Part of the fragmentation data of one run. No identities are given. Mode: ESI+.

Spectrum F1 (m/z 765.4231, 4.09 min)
**low (<5%)** 353.216,507.275,525.293,580.512,622.026,739.969,763.903
**mid (5-20%)** 89.058,177.109,762.410,762.908,763.410
**high (>20%)** 133.084,765.418

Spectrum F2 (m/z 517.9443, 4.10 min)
**low (<5%)** 177.114,261.129,338.149
**mid (5-20%)** 89.059,133.084,481.262,516.265
**high (>20%)** 515.933,517.937

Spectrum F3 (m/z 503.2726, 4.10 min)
**low (<5%)** 178.114,217.106,435.829,484.341,492.485
**mid (5-20%)** 89.057,155.066,305.156,393.213,437.232,448.222
**high (>20%)** 501.255,501.589,503.266

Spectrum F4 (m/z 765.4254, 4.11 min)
**low (<5%)** 218.112,221.136,287.149,371.223,743.890,754.927,763.426,763.901
**mid (5-20%)** 89.058,133.085,177.107,762.406,762.935
**high (>20%)** 765.417

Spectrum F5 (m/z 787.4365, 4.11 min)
**low (<5%)** 309.183,371.226,525.290,752.368,763.443,785.916
**mid (5-20%)** 133.083,644.010,784.423,784.942,785.427
**high (>20%)** 787.431

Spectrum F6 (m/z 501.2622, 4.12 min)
**mid (5-20%)** 310.159,349.180,389.180,415.189,482.264
**high (>20%)** 89.058,133.084,177.111,217.104,261.132,393.212,437.231,481.281,501.258

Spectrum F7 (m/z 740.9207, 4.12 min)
**mid (5-20%)** 131.071,143.068,243.117,283.171,329.159,419.249,644.022
**high (>20%)** 89.059,133.085,177.108,206.115,327.199,331.173,732.409

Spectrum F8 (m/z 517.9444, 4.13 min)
**low (<5%)** 89.059,95.047,144.077,217.100,229.152,305.149,349.177,393.215,437.235,481.254
**mid (5-20%)** 133.084,515.936
**high (>20%)** 516.268,517.939

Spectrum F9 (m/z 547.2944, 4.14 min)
**low (<5%)** 87.040,513.923,545.519
**mid (5-20%)** 133.083,305.155,349.173,353.070,393.209,481.255,509.254,525.283,545.619
**high (>20%)** 545.287,547.289

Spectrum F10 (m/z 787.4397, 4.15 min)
**low (<5%)** 205.119,239.147,327.197,481.257,606.892
**mid (5-20%)** 89.058,133.084,177.110,221.136,784.426,784.920,785.439,785.934
**high (>20%)** 787.432

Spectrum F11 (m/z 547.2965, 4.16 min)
**mid (5-20%)** 166.088,177.112,261.130,303.147,321.021,375.182
**high (>20%)** 89.058,133.082,349.181,481.256,505.258,525.286,545.283,545.620

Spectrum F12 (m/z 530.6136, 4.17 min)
**mid (5-20%)** 89.058,158.079,177.111,243.121,261.131,321.065,375.204,522.256
**high (>20%)** 133.083,305.150,437.232,481.264,525.292,530.609

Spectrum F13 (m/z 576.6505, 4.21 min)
**mid (5-20%)** 89.058,177.107,179.126,258.904,301.138,305.159,439.322,444.979,481.252,543.196,574.642,574.971
**high (>20%)** 133.084,576.643

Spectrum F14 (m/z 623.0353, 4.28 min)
**low (<5%)** 289.941,290.924,353.950
**mid (5-20%)** 331.954,393.972,413.978,415.972,455.984,475.994,541.009
**high (>20%)** 477.987,540.007,558.016,623.031

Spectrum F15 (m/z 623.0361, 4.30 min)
**low (<5%)** 457.979,478.982
**mid (5-20%)** 331.952,351.959,393.968,413.973,415.968,455.984,475.990,541.008
**high (>20%)** 477.990,540.006,558.016,623.032

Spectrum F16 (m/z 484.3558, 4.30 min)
**mid (5-20%)** 133.098,135.092,268.243,377.918,423.318,437.324,449.166,450.320,467.186
**high (>20%)** 449.318,466.340,467.338,484.349

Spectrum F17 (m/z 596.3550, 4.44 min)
**low (<5%)** 126.090,166.085,303.169,347.184,468.244
**mid (5-20%)** 343.162,346.182,472.267,593.325,596.354
**high (>20%)** 344.167,345.177,470.263,471.266

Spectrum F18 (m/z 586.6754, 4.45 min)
**mid (5-20%)** 89.060,344.164,466.235,467.243
**high (>20%)** 343.161

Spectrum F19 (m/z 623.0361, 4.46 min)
**low (<5%)** 269.935
**mid (5-20%)** 289.941,331.954,351.958,393.971,413.976,415.971,455.987,475.994,541.013
**high (>20%)** 477.989,540.005,558.015,623.032

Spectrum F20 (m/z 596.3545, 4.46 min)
**low (<5%)** 312.167,429.708,468.242
**mid (5-20%)** 89.059,133.084,343.164,346.182,469.246,593.323
**high (>20%)** 344.168,345.178,470.262,471.264,596.346

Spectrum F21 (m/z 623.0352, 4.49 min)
**low (<5%)** 395.962
**mid (5-20%)** 331.953,353.955,393.969,413.974,415.972,455.989,475.990,541.008
**high (>20%)** 477.989,540.006,558.019,623.034

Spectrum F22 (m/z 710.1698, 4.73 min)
**mid (5-20%)** 144.077,146.094,155.097,166.087,168.105,188.099,199.122,221.134,265.161,309.189
**high (>20%)** 89.057,124.077,133.083,177.110

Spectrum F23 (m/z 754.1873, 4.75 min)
**mid (5-20%)** 131.067,144.075,146.089,155.097,166.090,188.102,199.120,265.161,309.163
**high (>20%)** 89.057,124.079,133.084,177.111,221.134

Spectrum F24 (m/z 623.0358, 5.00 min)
**low (<5%)** 351.955,457.986,478.987
**mid (5-20%)** 331.954,393.968,413.977,415.973,455.985,475.995,541.009
**high (>20%)** 477.990,540.006,558.016,623.029

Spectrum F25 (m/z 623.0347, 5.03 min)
**low (<5%)** 289.940,559.024
**mid (5-20%)** 331.950,393.973,413.976,415.971,455.989,457.985,475.994,541.011
**high (>20%)** 477.990,540.006,558.016,623.032

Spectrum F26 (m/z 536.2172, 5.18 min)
**mid (5-20%)** 95.048,304.910,421.208,457.325
**high (>20%)** 479.203,515.358,521.214,533.355

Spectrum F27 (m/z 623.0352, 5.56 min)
**low (<5%)** 351.959,602.021
**mid (5-20%)** 331.953,393.968,413.973,415.970,455.985,457.987,475.992,541.010
**high (>20%)** 477.988,540.006,558.017,623.032

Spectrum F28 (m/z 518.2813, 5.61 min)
**low (<5%)** 415.238
**mid (5-20%)** 368.879,395.224,396.226,414.237,432.251,450.255,469.272
**high (>20%)** 413.232,431.246,449.259,467.268,468.271

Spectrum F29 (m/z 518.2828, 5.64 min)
**mid (5-20%)** 188.913,396.229,414.237,432.248,450.257,475.301
**high (>20%)** 395.223,413.234,431.247,449.257,467.268,468.272

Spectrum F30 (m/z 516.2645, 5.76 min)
**low (<5%)** 430.238,439.232,495.260
**mid (5-20%)** 395.233,413.235,431.248,448.262,449.252,467.267,493.247
**high (>20%)** 429.232,447.239,465.252,466.253

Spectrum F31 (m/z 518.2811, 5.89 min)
**mid (5-20%)** 396.227,414.238,447.236,468.271,477.249,485.279
**high (>20%)** 395.226,413.237,431.246,432.253,449.257,450.260,467.267,495.259

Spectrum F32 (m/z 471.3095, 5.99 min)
**low (<5%)** 197.076,429.224,437.260,465.246,469.257
**mid (5-20%)** 82.943,413.265,436.251,447.241
**high (>20%)** 435.247,471.307

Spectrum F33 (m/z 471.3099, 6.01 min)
**mid (5-20%)** 415.271,429.231,447.246
**high (>20%)** 435.248,471.308

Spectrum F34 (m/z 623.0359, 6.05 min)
**mid (5-20%)** 331.950,351.960,353.950,393.967,413.975,415.971,455.986,457.983,475.991,541.009
**high (>20%)** 477.991,540.005,558.019,623.033

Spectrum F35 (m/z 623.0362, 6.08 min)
**mid (5-20%)** 331.950,351.961,393.970,413.975,415.970,455.985,457.985,475.991,541.006,559.012
**high (>20%)** 477.991,540.004,558.018,623.032

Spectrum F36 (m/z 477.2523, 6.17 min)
**mid (5-20%)** 395.231,396.223,407.049,414.243,432.246,433.246,450.252
**high (>20%)** 413.239,431.250,449.257,467.266

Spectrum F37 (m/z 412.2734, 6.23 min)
**low (<5%)** 107.083,207.139,215.177,229.193,339.266,359.283
**mid (5-20%)** 149.130,163.146,221.153,247.169,275.197,395.222
**high (>20%)** 357.277,358.280

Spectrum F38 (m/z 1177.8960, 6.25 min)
**low (<5%)** 359.284,768.586,788.604
**mid (5-20%)** 358.281,376.291,393.299,767.584,787.602
**high (>20%)** 357.277,375.288,785.594,786.597

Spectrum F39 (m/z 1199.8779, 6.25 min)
**low (<5%)** 417.287,434.295,608.420,608.920,810.585
**mid (5-20%)** 416.284,433.291,809.584
**high (>20%)** 415.281,807.576,808.580

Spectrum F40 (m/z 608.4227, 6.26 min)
**low (<5%)** 339.269,359.281,403.265,431.246,467.268,599.411,599.915
**mid (5-20%)** 412.273,412.773,421.277,449.257,608.419
**high (>20%)** 357.278,358.281

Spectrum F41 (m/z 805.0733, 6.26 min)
**low (<5%)** 357.277,417.287,434.295,609.924
**mid (5-20%)** 416.285,433.292,609.422
**high (>20%)** 415.281,608.419,608.921

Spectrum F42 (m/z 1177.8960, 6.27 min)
**low (<5%)** 339.266,359.284,788.608
**mid (5-20%)** 358.281,376.291,393.298,767.584,768.588,787.601
**high (>20%)** 357.277,375.288,785.594,786.598

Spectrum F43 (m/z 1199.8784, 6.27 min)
**low (<5%)** 417.288,434.296,608.420,608.923,810.585
**mid (5-20%)** 416.284,433.292,809.583
**high (>20%)** 415.281,807.576,808.580

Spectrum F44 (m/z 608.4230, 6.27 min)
**low (<5%)** 339.264,359.284,421.781,590.409
**mid (5-20%)** 403.268,412.273,412.774,421.277,431.244,449.256,467.266,608.419
**high (>20%)** 357.277,358.281

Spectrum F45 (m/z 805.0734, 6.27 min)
**low (<5%)** 357.278,417.286,434.294,609.923
**mid (5-20%)** 416.284,433.291,608.921,609.423
**high (>20%)** 415.281,608.420

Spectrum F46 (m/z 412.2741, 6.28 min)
**low (<5%)** 135.117,167.103,221.152,275.200,339.268
**mid (5-20%)** 215.178,229.191,247.169,261.186,359.289,395.218,397.310
**high (>20%)** 357.277,358.280

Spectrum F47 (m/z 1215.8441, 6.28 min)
**low (<5%)** 823.457,826.548,1215.835
**mid (5-20%)** 825.546,829.560
**high (>20%)** 823.541,824.544

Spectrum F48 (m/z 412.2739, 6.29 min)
**mid (5-20%)** 121.099,149.132,161.130,175.146,189.162,195.136,203.181,215.178,221.152,275.199,395.222
**high (>20%)** 357.277,358.281,397.311

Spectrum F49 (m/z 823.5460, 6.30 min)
**mid (5-20%)** 357.278,383.330,429.228,431.242,432.254,435.244,447.241,449.260,467.265,627.391,627.896,628.391
**high (>20%)** 821.522,823.540

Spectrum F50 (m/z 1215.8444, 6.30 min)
**low (<5%)** 383.332,819.517,820.516,823.045,1215.848
**mid (5-20%)** 826.541,827.542,828.537,829.558
**high (>20%)** 821.526,822.527,823.541,824.546,825.544

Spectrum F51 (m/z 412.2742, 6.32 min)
**mid (5-20%)** 121.099,147.116,199.144,211.145,213.161,215.177,241.192,247.167,337.250,356.263,358.279
**high (>20%)** 355.259,357.277,397.308

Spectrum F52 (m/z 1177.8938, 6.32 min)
**low (<5%)** 359.288,768.590
**mid (5-20%)** 373.271,376.291,393.295,767.586,783.582,784.581,787.600
**high (>20%)** 357.277,358.279,375.287,785.592,786.598

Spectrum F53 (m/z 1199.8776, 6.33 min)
**low (<5%)** 434.288,609.409,807.482,810.592
**mid (5-20%)** 414.268,433.292,805.555,806.565,809.588
**high (>20%)** 413.265,415.278,416.288,807.577,808.579

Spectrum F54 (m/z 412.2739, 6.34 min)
**mid (5-20%)** 145.099,147.115,159.115,213.158,227.179,261.181,275.195,337.247,373.270,398.313
**high (>20%)** 355.261,357.277,358.280,397.308

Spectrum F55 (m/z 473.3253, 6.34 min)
**mid (5-20%)** 80.946,395.222,415.276,416.280,429.229,437.268,449.251,465.250,467.267,471.305
**high (>20%)** 413.234,431.246,447.244,473.324

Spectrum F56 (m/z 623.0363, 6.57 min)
**low (<5%)** 331.952
**mid (5-20%)** 289.947,290.922,393.970,413.976,415.972,455.987,457.979,475.989,541.007
**high (>20%)** 477.988,540.007,558.016,623.031

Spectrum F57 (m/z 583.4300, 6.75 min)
**low (<5%)** 311.144,313.179,331.199,349.211,464.943
**mid (5-20%)** 293.177,294.181,312.192,348.213
**high (>20%)** 311.189,329.199,330.201,347.210,583.426

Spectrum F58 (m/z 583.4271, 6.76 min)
**mid (5-20%)** 318.210,348.208,475.998,565.400,583.427
**high (>20%)** 293.178,311.188,312.191,329.198,330.200,347.208

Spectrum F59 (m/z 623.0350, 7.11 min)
**low (<5%)** 329.962,351.960,478.976
**mid (5-20%)** 331.953,393.969,413.974,415.971,455.987,475.993,541.005
**high (>20%)** 477.987,540.008,558.019,623.031

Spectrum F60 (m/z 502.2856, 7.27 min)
**low (<5%)** 399.249,417.219,417.259,435.259,499.366
**mid (5-20%)** 398.250,416.252,434.265,453.276
**high (>20%)** 397.238,415.251,433.262,451.270,452.276

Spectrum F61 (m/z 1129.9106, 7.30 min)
**low (<5%)** 342.286,361.300,736.593,754.609
**mid (5-20%)** 341.282,735.594,753.604
**high (>20%)** 359.293,360.296

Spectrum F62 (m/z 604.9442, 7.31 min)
**mid (5-20%)** 109.098,163.146,195.135,249.180,263.196,341.288,357.273,397.241,415.248,433.263,434.261,451.279
**high (>20%)** 359.294,360.296

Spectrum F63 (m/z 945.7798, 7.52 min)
**low (<5%)** 347.243,644.480,645.498,646.502
**mid (5-20%)** 639.484,640.491,642.494,643.484
**high (>20%)** 345.236,346.240,641.492

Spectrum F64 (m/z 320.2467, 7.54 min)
**high (>20%)** 81.070,83.082,121.098,139.107,149.130,153.060,191.173,247.243

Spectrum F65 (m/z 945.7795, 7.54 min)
**low (<5%)** 323.254,347.241,357.234,644.485,646.507
**mid (5-20%)** 639.487,642.493,643.482,645.501
**high (>20%)** 345.236,346.240,640.492,641.491

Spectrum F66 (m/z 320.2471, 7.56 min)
**high (>20%)** 81.067,83.084,97.098,121.106,135.116,149.135,163.146,177.171

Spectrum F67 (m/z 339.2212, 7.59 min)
**low (<5%)** 71.952,97.063,124.987,149.058,211.136,217.077,245.146
**mid (5-20%)** 97.966,322.212
**high (>20%)** 321.209,339.219

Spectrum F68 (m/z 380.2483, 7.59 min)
**low (<5%)** 80.946,175.980,187.003,253.025
**mid (5-20%)** 322.212,340.222,358.225
**high (>20%)** 321.208,339.219,357.235

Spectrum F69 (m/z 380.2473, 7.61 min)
**mid (5-20%)** 80.947,110.978,322.206,340.222,345.236
**high (>20%)** 321.210,339.218,357.229

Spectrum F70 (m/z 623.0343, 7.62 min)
**mid (5-20%)** 331.952,393.969,413.977,415.971,455.992,457.983,476.000,478.993,541.010,558.013
**high (>20%)** 323.251,477.990,540.006,623.030

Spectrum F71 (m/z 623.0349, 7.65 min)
**low (<5%)** 395.961,416.961
**mid (5-20%)** 331.952,351.958,393.968,413.972,415.972,455.986,475.995,541.008
**high (>20%)** 477.988,540.005,558.014,623.032

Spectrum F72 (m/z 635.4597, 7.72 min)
**low (<5%)** 343.224,357.217
**mid (5-20%)** 338.205,374.230
**high (>20%)** 337.204,355.214,356.216,373.224,635.456

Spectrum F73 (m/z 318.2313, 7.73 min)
**high (>20%)** 71.084,81.068,83.084,95.086,107.084,109.099,123.115,133.099,135.116,161.133,167.144,169.051,245.223,253.251

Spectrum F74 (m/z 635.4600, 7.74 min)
**low (<5%)** 357.217,439.232,594.413
**mid (5-20%)** 338.205,343.216,356.219,374.230
**high (>20%)** 337.203,355.213,373.224,635.455

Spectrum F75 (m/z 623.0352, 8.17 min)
**mid (5-20%)** 289.944,331.951,351.957,393.970,413.975,415.970,455.985,457.980,475.988,541.004
**high (>20%)** 477.989,540.008,558.018,623.030

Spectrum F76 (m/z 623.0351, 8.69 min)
**mid (5-20%)** 289.942,331.954,395.968,413.975,415.972,455.987,457.977,475.993,478.982
**high (>20%)** 393.969,477.988,540.005,558.014,623.033

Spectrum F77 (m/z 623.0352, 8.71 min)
**low (<5%)** 287.949,289.942,311.945,415.975
**mid (5-20%)** 331.952,393.970,413.976,455.988,475.993,477.987,541.008
**high (>20%)** 540.006,558.014,623.033

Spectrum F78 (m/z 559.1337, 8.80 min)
**low (<5%)** 357.060,557.412
**high (>20%)** 559.133

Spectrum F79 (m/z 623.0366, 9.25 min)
**low (<5%)** 333.951
**mid (5-20%)** 331.952,393.967,413.971,415.970,455.988,457.982,478.982,541.004
**high (>20%)** 475.994,477.989,540.006,558.016,623.032

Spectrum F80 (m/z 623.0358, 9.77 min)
**mid (5-20%)** 331.952,351.961,393.969,415.977,455.990,475.993,541.008
**high (>20%)** 477.987,540.005,558.014,623.035

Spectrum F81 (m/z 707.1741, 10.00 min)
**low (<5%)** 80.946,209.076,226.949,300.069,355.066,356.065,357.065,373.100
**high (>20%)** 707.170

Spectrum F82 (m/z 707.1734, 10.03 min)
**low (<5%)** 190.898,223.064,225.067,266.999,281.053,301.059,355.069,356.071,357.063,371.099,373.103,551.330,607.419
**high (>20%)** 707.170

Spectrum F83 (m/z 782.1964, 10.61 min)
**mid (5-20%)** 123.037,223.061,352.805,355.067,356.066,360.030
**high (>20%)** 782.191

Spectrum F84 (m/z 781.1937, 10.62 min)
**low (<5%)** 124.085,223.066,281.047,281.138,282.051,300.063,357.061,372.105
**mid (5-20%)** 355.070,356.069,359.029,371.095,373.095
**high (>20%)** 781.188

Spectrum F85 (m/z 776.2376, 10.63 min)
**mid (5-20%)** 73.046,147.064,149.040,223.060,285.010,299.060,360.020
**high (>20%)** 281.049,355.066,356.065,357.072,359.026,371.103,429.092

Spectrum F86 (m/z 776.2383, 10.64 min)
**mid (5-20%)** 285.004,298.081,359.024,373.099,429.088,430.098
**high (>20%)** 223.061,281.048,299.061,355.066,356.064,371.099,372.105,445.117

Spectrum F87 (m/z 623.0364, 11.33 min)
**mid (5-20%)** 123.039,216.918,226.948,287.113,331.960,353.808,354.937,415.973,455.983,475.992
**high (>20%)** 477.985,540.004,558.016,623.035

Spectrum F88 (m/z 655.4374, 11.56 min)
**mid (5-20%)** 82.947,90.973,205.043,216.921,218.916,226.949,268.962,445.278,461.295,462.301
**high (>20%)** 460.293,655.433

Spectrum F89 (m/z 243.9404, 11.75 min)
**low (<5%)** 107.049,230.879
**mid (5-20%)** 60.044,83.059,107.061,133.973,148.085,165.112
**high (>20%)** 124.085

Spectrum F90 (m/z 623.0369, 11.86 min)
**mid (5-20%)** 158.964,218.920,226.951,289.938,353.952,393.967,415.981,475.996,478.977,541.016
**high (>20%)** 477.988,540.005,558.019,623.029

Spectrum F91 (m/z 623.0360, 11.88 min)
**mid (5-20%)** 64.976,128.951,167.996,216.917,393.974,413.966,415.974,477.005,478.991,621.418
**high (>20%)** 477.993,540.011,558.011,623.033

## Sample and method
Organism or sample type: Homo sapiens
Acquired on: maXis
Preparation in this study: Stool extracted overnight at 4 C in 70% methanol with sulfamethoxazole standard, diluted 1:4; Kinetex C18 UPLC, Bruker maxis qTOF, positive mode, data-dependent MS2.
Sample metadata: material: feces; clinical group: Crohn's disease
Dataset: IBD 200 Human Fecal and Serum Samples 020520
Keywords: human, fecal, IBD
